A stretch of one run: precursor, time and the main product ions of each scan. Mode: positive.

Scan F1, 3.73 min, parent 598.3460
```
* 191.106[999]
* 83.050[295]
* 163.112[171]
* 149.059[135]
* 192.109[118]
* 308.183[115]
* 291.160[78]
```

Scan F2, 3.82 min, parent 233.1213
```
* 233.118[999]
* 191.106[452]
* 215.110[287]
* 145.064[282]
* 203.069[279]
* 175.077[261]
* 185.061[205]
* 176.082[203]
* 163.113[155]
* 154.080[143]
* 186.067[133]
* 159.079[117]
* 169.104[114]
* 144.060[112]
```

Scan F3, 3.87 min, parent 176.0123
```
* 95.011[999]
* 104.016[426]
* 116.008[309]
* 95.999[207]
* 86.006[171]
* 117.009[120]
* 146.009[94]
* 87.998[80]
* 89.038[66]
* 107.001[64]
* 87.057[64]
* 102.954[56]
* 109.987[54]
* 105.011[54]
```

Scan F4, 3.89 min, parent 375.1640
```
* 227.107[999]
* 212.083[839]
* 197.058[385]
* 228.111[102]
* 332.102[98]
* 317.090[84]
* 198.066[54]
* 213.087[49]
* 196.088[45]
* 347.126[41]
```

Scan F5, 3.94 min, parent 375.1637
```
* 227.108[999]
* 212.084[831]
* 197.059[337]
* 332.106[98]
* 228.110[95]
* 317.085[92]
* 213.086[86]
* 347.128[56]
* 184.088[52]
* 196.092[41]
```

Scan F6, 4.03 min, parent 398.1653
```
* 188.083[999]
* 173.059[495]
* 349.110[270]
* 187.072[269]
* 381.129[269]
* 159.082[220]
* 145.064[159]
* 144.057[102]
* 189.097[90]
* 382.141[80]
* 121.063[75]
* 203.067[61]
* 331.093[61]
* 303.100[60]
```

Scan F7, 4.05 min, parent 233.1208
```
* 233.117[999]
* 185.057[385]
* 191.107[361]
* 203.072[289]
* 215.106[210]
* 161.060[151]
* 175.075[131]
* 115.054[129]
* 129.068[109]
* 134.037[107]
* 117.072[96]
* 137.059[92]
* 199.073[92]
* 160.049[84]
```

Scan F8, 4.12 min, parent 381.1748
```
* 131.048[999]
* 145.064[659]
* 103.055[433]
* 135.079[92]
* 115.052[86]
* 181.101[58]
* 142.079[57]
* 121.064[46]
* 135.058[44]
* 254.206[44]
* 287.036[44]
```

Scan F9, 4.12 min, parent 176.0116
```
* 95.010[999]
* 104.014[425]
* 86.004[382]
* 116.006[207]
* 96.003[144]
* 146.008[140]
* 97.993[76]
* 76.998[71]
* 107.001[69]
* 124.984[57]
* 99.989[46]
```

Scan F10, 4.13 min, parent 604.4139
```
* 604.409[999]
* 103.040[579]
* 247.204[520]
* 291.233[300]
* 461.237[263]
* 121.064[227]
* 87.045[199]
* 587.380[197]
* 175.095[173]
* 131.071[141]
* 147.065[122]
* 165.092[114]
* 191.106[106]
* 209.108[98]
```

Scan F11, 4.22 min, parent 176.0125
```
* 95.010[999]
* 86.006[628]
* 104.015[309]
* 125.014[285]
* 97.007[175]
* 124.966[99]
* 77.109[92]
* 89.999[82]
* 118.991[75]
* 95.132[74]
* 86.995[65]
* 116.006[65]
* 97.030[59]
```

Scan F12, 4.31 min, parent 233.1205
```
* 233.119[999]
* 203.073[458]
* 191.106[433]
* 215.106[404]
* 185.060[369]
* 115.055[233]
* 175.075[189]
* 158.072[169]
* 141.074[140]
* 155.064[135]
* 132.058[124]
* 186.067[122]
* 131.051[122]
* 119.053[121]
```

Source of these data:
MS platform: Maxis II HD Bruker q-TOF
Run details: run type: standard; material: octanedioic acid
Study: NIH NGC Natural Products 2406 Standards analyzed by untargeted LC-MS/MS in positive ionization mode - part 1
